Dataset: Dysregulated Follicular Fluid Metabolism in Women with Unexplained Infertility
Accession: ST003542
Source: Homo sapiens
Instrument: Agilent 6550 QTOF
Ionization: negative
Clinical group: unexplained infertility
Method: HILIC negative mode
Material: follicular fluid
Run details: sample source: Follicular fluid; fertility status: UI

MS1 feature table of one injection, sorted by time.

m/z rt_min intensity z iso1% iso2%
126.0202 15.60 5.4e2 - - -
432.1289 15.60 4.9e2 - - -
375.8936 15.60 4.9e2 - - -
352.1147 15.60 4.2e2 - - -
383.1781 15.60 4.1e2 - - -
118.9776 15.60 3.3e2 - - -
254.0167 15.62 5.5e2 - - -
471.1609 15.62 5.5e2 - - -
501.0624 15.62 3.8e2 - - -
277.0455 15.63 5.8e2 - - -
177.9083 15.63 4.7e2 - - -
310.0923 15.63 4.1e2 - - -
323.0689 15.63 3.6e2 - - -
437.0760 15.63 3.0e2 - - -
215.0202 15.68 6.2e2 - - -
378.0824 15.68 5.5e2 - - -
273.0328 15.68 4.8e2 - - -
370.1136 15.68 3.9e2 - - -
442.1340 15.68 3.4e2 - - -
560.1896 15.68 3.2e2 - - -
334.0636 15.68 2.7e2 - - -
151.0224 15.73 9.7e2 - - -
200.8005 15.73 9.3e2 - - -
402.1334 15.73 8.7e2 - - -
297.0802 15.73 6.1e2 - - -
335.1210 15.73 5.3e2 - - -
367.0600 15.73 4.5e2 - - -
209.0258 15.73 3.6e2 - - -
305.0337 15.73 3.0e2 - - -
188.0521 15.74 6.6e2 - - -
473.0642 15.74 6.6e2 - - -
487.0509 15.74 5.2e2 - - -
419.0781 15.74 5.0e2 - - -
339.1173 15.74 4.3e2 - - -
449.0893 15.74 2.7e2 - - -
368.0294 15.76 4.2e2 - - -
260.8107 15.76 3.9e2 - - -
306.0562 15.80 5.3e2 - - -
196.0295 15.80 4.1e2 - - -
122.0214 15.80 3.5e2 - - -
351.1187 15.80 3.5e2 - - -
433.0645 15.80 3.4e2 - - -
542.1952 15.80 3.1e2 - - -
253.8215 15.81 9.2e2 - - -
268.0798 15.81 5.2e2 - - -
451.5685 15.81 3.9e2 - - -
332.0674 15.81 3.9e2 - - -
150.8859 15.81 3.8e2 - - -
263.0475 15.81 3.7e2 - - -
168.8318 15.83 9.2e2 - - -
134.0161 15.83 4.9e2 - - -
279.0644 15.83 4.4e2 - - -
360.0936 15.83 4.0e2 - - -
196.9898 15.83 2.8e2 - - -
215.0225 15.88 7.4e2 - - -
474.1613 15.88 5.5e2 - - -
279.0348 15.88 5.0e2 - - -
111.0419 15.88 3.9e2 - - -
528.2200 15.88 3.2e2 - - -
450.0925 15.88 3.0e2 - - -
309.0412 15.92 5.0e2 - - -
130.9942 15.92 4.5e2 - - -
140.0317 15.92 3.5e2 - - -
436.0676 15.94 7.0e2 - - -
245.0902 15.94 6.4e2 - - -
147.0057 15.94 6.3e2 - - -
397.1651 15.94 5.5e2 - - -
243.0575 15.94 3.6e2 - - -
374.0776 15.96 7.5e2 - - -
495.0541 15.96 7.4e2 - - -
237.0568 15.96 6.1e2 - - -
261.8873 15.96 5.6e2 - - -
254.0167 15.96 5.5e2 - - -
186.0350 15.96 4.0e2 - - -
178.0172 15.96 3.3e2 - - -
371.8992 15.97 1.3e3 - - -
362.1314 15.97 1.0e3 - - -
250.0702 15.97 6.8e2 - - -
317.0226 15.97 6.0e2 - - -
298.0288 15.97 4.8e2 - - -
554.1145 15.97 4.2e2 - - -
574.2703 15.97 4.0e2 - - -
263.8843 15.97 3.5e2 - - -
217.0296 16.01 5.8e2 - - -
475.1700 16.01 4.8e2 - - -
309.1062 16.01 3.5e2 - - -
378.0870 16.03 5.6e2 - - -
188.0533 16.03 5.5e2 - - -
330.0770 16.03 5.4e2 - - -
306.0535 16.03 5.0e2 - - -
201.8297 16.03 4.7e2 - - -
529.2413 16.08 1.3e3 1 39 -
335.1231 16.08 5.1e2 - - -
501.1692 16.08 5.0e2 - - -
525.2477 16.08 4.0e2 - - -
401.0696 16.08 3.5e2 - - -
221.8975 16.08 3.0e2 - - -
573.2644 16.12 1.2e3 - - -
229.1137 16.12 5.3e2 - - -
318.0916 16.12 4.6e2 - - -
145.0458 16.12 3.9e2 - - -
323.0669 16.12 3.6e2 - - -
404.1358 16.12 3.0e2 - - -
261.1308 16.12 2.8e2 - - -
367.1081 16.12 2.5e2 - - -
360.0992 16.14 6.0e2 - - -
547.0697 16.14 3.7e2 - - -
404.1397 16.14 3.6e2 - - -
170.8291 16.16 1.2e3 - - -
379.0778 16.16 7.3e2 - - -
502.2041 16.16 5.3e2 - - -
524.5632 16.16 4.5e2 - - -
186.0380 16.16 4.0e2 - - -
437.0754 16.16 3.6e2 - - -
236.0719 16.16 3.4e2 - - -
414.1363 16.17 6.6e2 - - -
263.1019 16.17 5.4e2 - - -
318.0558 16.17 5.4e2 - - -
209.0252 16.17 5.0e2 - - -
432.1268 16.17 4.6e2 - - -
383.1714 16.17 4.4e2 - - -
332.0688 16.17 3.5e2 - - -
544.2117 16.17 2.9e2 - - -
528.2170 16.17 2.7e2 - - -
309.0775 16.19 9.1e2 - - -
118.9781 16.19 3.3e2 - - -
483.0561 16.19 2.8e2 - - -
174.0395 16.23 1.0e3 - - -
334.1374 16.23 4.9e2 - - -
109.0264 16.23 4.2e2 - - -
460.1593 16.23 3.7e2 - - -
503.1681 16.23 3.3e2 - - -
110.0234 16.23 2.9e2 - - -
402.1342 16.28 8.8e2 - - -
176.9453 16.28 6.6e2 - - -
369.0974 16.28 5.6e2 - - -
405.0946 16.28 3.1e2 - - -
255.0108 16.32 5.8e2 - - -
254.0172 16.32 4.9e2 - - -
349.0781 16.32 4.6e2 - - -
472.1556 16.32 3.7e2 - - -
196.0261 16.32 3.7e2 - - -
306.0594 16.34 5.5e2 - - -
164.9233 16.34 4.2e2 - - -
473.0684 16.35 6.4e2 - - -
428.1212 16.35 4.0e2 - - -
484.1104 16.37 6.3e2 - - -
234.9849 16.37 5.6e2 - - -
219.0456 16.37 4.6e2 - - -
305.1115 16.37 3.5e2 - - -
473.1654 16.39 5.1e2 - - -
383.1749 16.39 4.5e2 - - -
330.9138 16.39 4.4e2 - - -
474.1666 16.39 3.7e2 - - -
443.0915 16.40 1.1e3 - - -
236.9120 16.40 6.6e2 - - -
217.1026 16.40 4.7e2 - - -
349.0834 16.40 4.6e2 - - -
461.1519 16.40 4.5e2 - - -
502.0651 16.40 3.7e2 - - -
471.2357 16.40 3.4e2 - - -
256.8173 16.51 8.3e2 - - -
238.0459 16.51 5.0e2 - - -
365.0423 16.51 4.7e2 - - -
370.1112 16.51 4.3e2 - - -
331.0663 16.54 1.1e3 - - -
488.1602 16.54 5.4e2 - - -
412.1116 16.56 6.2e2 - - -
817.0392 16.56 5.7e2 - - -
967.0391 16.56 5.3e2 - - -
935.0489 16.56 5.3e2 - - -
917.0416 16.56 4.9e2 - - -
296.0266 16.56 3.9e2 - - -
289.0635 16.58 7.8e2 - - -
321.0710 16.58 7.7e2 - - -
174.0460 16.58 7.7e2 - - -
747.4019 16.58 6.9e2 - - -
683.4407 16.59 9.9e2 - - -
437.2941 16.59 6.5e2 - - -
432.1277 16.59 6.0e2 - - -
525.0629 16.59 5.3e2 - - -
109.0264 16.59 4.8e2 - - -
713.4696 16.66 1.4e3 - - -
450.0618 16.66 1.3e3 - - -
147.0055 16.66 7.1e2 - - -
481.2211 16.66 6.2e2 - - -
687.4817 16.71 1.4e3 - - -
577.3478 16.71 9.0e2 - - -
297.0218 16.71 8.3e2 - - -
396.2707 16.71 8.2e2 - - -
261.0519 16.71 7.9e2 - - -
273.0294 16.71 6.8e2 - - -
187.0653 16.71 5.7e2 - - -
436.0654 16.75 1.6e3 2 72 -
649.0569 16.75 1.3e3 - - -
517.2993 16.75 1.2e3 - - -
391.0932 16.75 1.1e3 - - -
595.4363 16.75 1.1e3 - - -
170.0140 16.75 9.3e2 - - -
429.2784 16.75 8.7e2 - - -
165.0370 16.75 7.4e2 - - -
861.0378 16.75 5.6e2 - - -
481.3245 16.76 1.1e3 - - -
171.0138 16.76 9.5e2 - - -
277.0483 16.76 7.6e2 - - -
549.3182 16.76 6.5e2 - - -
521.3165 16.78 1.6e3 - - -
537.3282 16.78 1.5e3 - - -
471.3238 16.78 1.4e3 - - -
524.0597 16.78 1.4e3 2 58 -
507.3000 16.78 1.3e3 - - -
561.3454 16.78 1.3e3 - - -
279.2273 16.78 8.8e2 - - -
629.3779 16.78 8.6e2 - - -
335.1200 16.78 7.0e2 - - -
527.3855 16.83 1.4e3 - - -
443.2937 16.83 1.4e3 - - -
493.2863 16.83 1.2e3 - - -
429.0718 16.83 6.9e2 - - -
911.0276 16.89 1.5e3 - - -
635.0374 16.89 1.3e3 - - -
767.0219 16.89 1.2e3 - - -
821.0213 16.89 1.2e3 - - -
813.0135 16.89 1.1e3 - - -
791.0216 16.89 1.1e3 - - -
398.2251 16.89 1.1e3 - - -
749.0175 16.89 1.0e3 - - -
128.0071 16.89 8.5e2 - - -
685.0105 16.89 8.1e2 - - -
669.0091 16.89 7.2e2 - - -
899.0336 16.93 1.6e3 - - -
941.0344 16.93 1.6e3 - - -
708.5824 16.93 1.6e3 - - -
965.0387 16.93 1.6e3 - - -
937.0313 16.93 1.6e3 - - -
895.0300 16.93 1.5e3 - - -
889.0295 16.93 1.5e3 - - -
923.0350 16.93 1.5e3 - - -
959.0389 16.93 1.5e3 - - -
999.0456 16.93 1.5e3 - - -
903.0296 16.93 1.5e3 - - -
887.0290 16.93 1.5e3 - - -
927.0337 16.93 1.5e3 - - -
955.0404 16.93 1.5e3 - - -
911.0386 16.93 1.5e3 - - -
943.0375 16.93 1.5e3 - - -
861.0233 16.93 1.5e3 - - -
881.0283 16.93 1.5e3 - - -
901.0255 16.93 1.5e3 - - -
853.0266 16.93 1.4e3 - - -
777.0112 16.93 1.4e3 - - -
867.0244 16.93 1.4e3 - - -
815.0200 16.93 1.4e3 - - -
811.0194 16.93 1.4e3 - - -
873.0272 16.93 1.4e3 - - -
879.0300 16.93 1.4e3 - - -
841.0246 16.93 1.4e3 - - -
851.0205 16.93 1.4e3 - - -
819.0209 16.93 1.4e3 - - -
805.0160 16.93 1.3e3 - - -
883.0304 16.93 1.3e3 - - -
817.0281 16.93 1.3e3 - - -
849.0220 16.93 1.3e3 - - -
809.0247 16.93 1.3e3 - - -
773.0205 16.93 1.3e3 - - -
863.0324 16.93 1.3e3 - - -
857.0283 16.93 1.3e3 - - -
843.0235 16.93 1.2e3 - - -
833.0197 16.93 1.2e3 - - -
797.0222 16.93 1.2e3 - - -
763.0170 16.93 1.2e3 - - -
755.0149 16.93 1.2e3 - - -
761.0134 16.93 1.2e3 - - -
837.0257 16.93 1.2e3 - - -
769.0193 16.93 1.2e3 - - -
793.0215 16.93 1.1e3 - - -
801.0236 16.93 1.1e3 - - -
729.0160 16.93 1.1e3 - - -
719.0177 16.93 1.1e3 - - -
789.0163 16.93 1.1e3 - - -
725.0160 16.93 1.1e3 - - -
795.0187 16.93 1.1e3 - - -
727.0188 16.93 1.1e3 - - -
771.0147 16.93 1.1e3 - - -
759.0190 16.93 1.1e3 - - -
779.0050 16.93 1.0e3 - - -
665.0185 16.93 1.0e3 - - -
717.0115 16.93 1.0e3 - - -
735.0179 16.93 1.0e3 - - -
743.0133 16.93 9.9e2 - - -
699.0154 16.93 9.9e2 - - -
663.0104 16.93 9.6e2 - - -
673.0103 16.93 9.5e2 - - -
693.0112 16.93 9.5e2 - - -
677.0149 16.93 9.4e2 - - -
697.0140 16.93 8.9e2 - - -
473.5661 16.93 8.7e2 - - -
661.0091 16.93 7.8e2 - - -
609.0200 16.93 7.7e2 - - -
732.0198 16.93 7.6e2 - - -
621.0134 16.93 7.3e2 - - -
633.0106 16.93 7.0e2 - - -
245.0916 16.93 6.9e2 - - -
450.5636 16.93 6.6e2 - - -
360.0990 16.93 6.5e2 - - -
929.0329 16.96 1.5e3 - - -
907.0365 16.96 1.5e3 - - -
831.0219 16.96 1.4e3 - - -
855.0223 16.96 1.4e3 - - -
847.0258 16.96 1.4e3 - - -
865.0266 16.96 1.4e3 - - -
859.0213 16.96 1.4e3 - - -
785.0182 16.96 1.4e3 - - -
835.0300 16.96 1.3e3 - - -
937.0411 16.96 1.3e3 - - -
845.0277 16.96 1.3e3 - - -
783.0213 16.96 1.2e3 - - -
829.0175 16.96 1.2e3 - - -
777.0205 16.96 1.2e3 - - -
803.0164 16.96 1.2e3 - - -
711.0122 16.96 1.2e3 - - -
781.0211 16.96 1.1e3 - - -
779.0179 16.96 1.1e3 - - -
701.0112 16.96 1.1e3 - - -
765.0174 16.96 1.1e3 - - -
737.0229 16.96 1.1e3 - - -
753.0171 16.96 1.1e3 - - -
713.0129 16.96 1.1e3 - - -
747.0134 16.96 1.0e3 - - -
741.0199 16.96 1.0e3 - - -
715.0184 16.96 1.0e3 - - -
707.0136 16.96 9.5e2 - - -
725.0061 16.96 9.5e2 - - -
703.0177 16.96 9.0e2 - - -
639.0125 16.96 8.2e2 - - -
631.0014 16.96 7.8e2 - - -
689.0147 16.96 7.8e2 - - -
671.0103 16.96 7.7e2 - - -
637.0186 16.96 7.6e2 - - -
605.0068 16.96 7.5e2 - - -
573.2599 16.96 6.7e2 - - -
775.0224 17.04 9.4e2 - - -
599.0037 17.04 7.7e2 - - -
230.9831 17.04 6.7e2 - - -
441.2457 17.09 1.4e3 - - -
442.5658 17.09 1.3e3 - - -
329.2274 17.09 8.1e2 - - -
266.9838 17.09 7.5e2 - - -
589.0048 17.09 6.4e2 - - -
817.1298 17.13 1.5e3 1 59 -
395.0933 17.13 1.1e3 - - -
530.2000 17.13 1.0e3 - - -
383.1741 17.13 8.1e2 - - -
529.3033 17.13 7.5e2 - - -
297.0209 17.13 7.4e2 - - -
400.9960 17.13 6.1e2 - - -
389.1087 17.19 1.5e3 - - -
414.1067 17.19 1.4e3 - - -
171.0108 17.19 1.0e3 - - -
717.4960 17.19 1.0e3 - - -
330.9789 17.19 1.0e3 - - -
419.1179 17.19 7.3e2 - - -
390.1203 17.25 1.5e3 - - -
347.1276 17.25 1.3e3 - - -
421.1491 17.25 1.3e3 - - -
731.5154 17.25 1.1e3 - - -
249.9709 17.25 9.9e2 - - -
485.2722 17.25 9.9e2 - - -
431.0817 17.25 9.6e2 - - -
461.1584 17.25 9.3e2 - - -
547.0548 17.25 9.2e2 - - -
617.0556 17.25 9.0e2 - - -
465.2965 17.25 8.6e2 - - -
430.9714 17.25 8.4e2 - - -
369.0133 17.25 8.3e2 - - -
433.0607 17.25 7.7e2 - - -
268.7954 17.25 6.8e2 - - -
421.0908 17.25 6.6e2 - - -
604.4557 17.25 6.3e2 - - -
871.0330 17.25 6.0e2 - - -
669.4481 17.29 1.5e3 1 41 -
773.5579 17.29 1.5e3 1 56 56
425.2501 17.29 1.4e3 - - -
516.5578 17.29 1.1e3 - - -
401.0713 17.29 1.0e3 - - -
759.5421 17.29 9.5e2 - - -
745.5277 17.29 9.4e2 - - -
731.5107 17.29 8.7e2 - - -
332.1026 17.29 7.3e2 - - -
697.4766 17.29 6.5e2 - - -
362.9988 17.29 5.6e2 - - -
431.1667 17.33 1.3e3 - - -
431.1172 17.33 1.1e3 - - -
170.0138 17.33 9.9e2 - - -
375.0932 17.33 8.6e2 - - -
255.0097 17.33 8.5e2 - - -
412.1092 17.33 7.8e2 - - -
425.0802 17.33 7.8e2 - - -
477.2123 17.33 7.5e2 - - -
726.0855 17.33 7.0e2 - - -
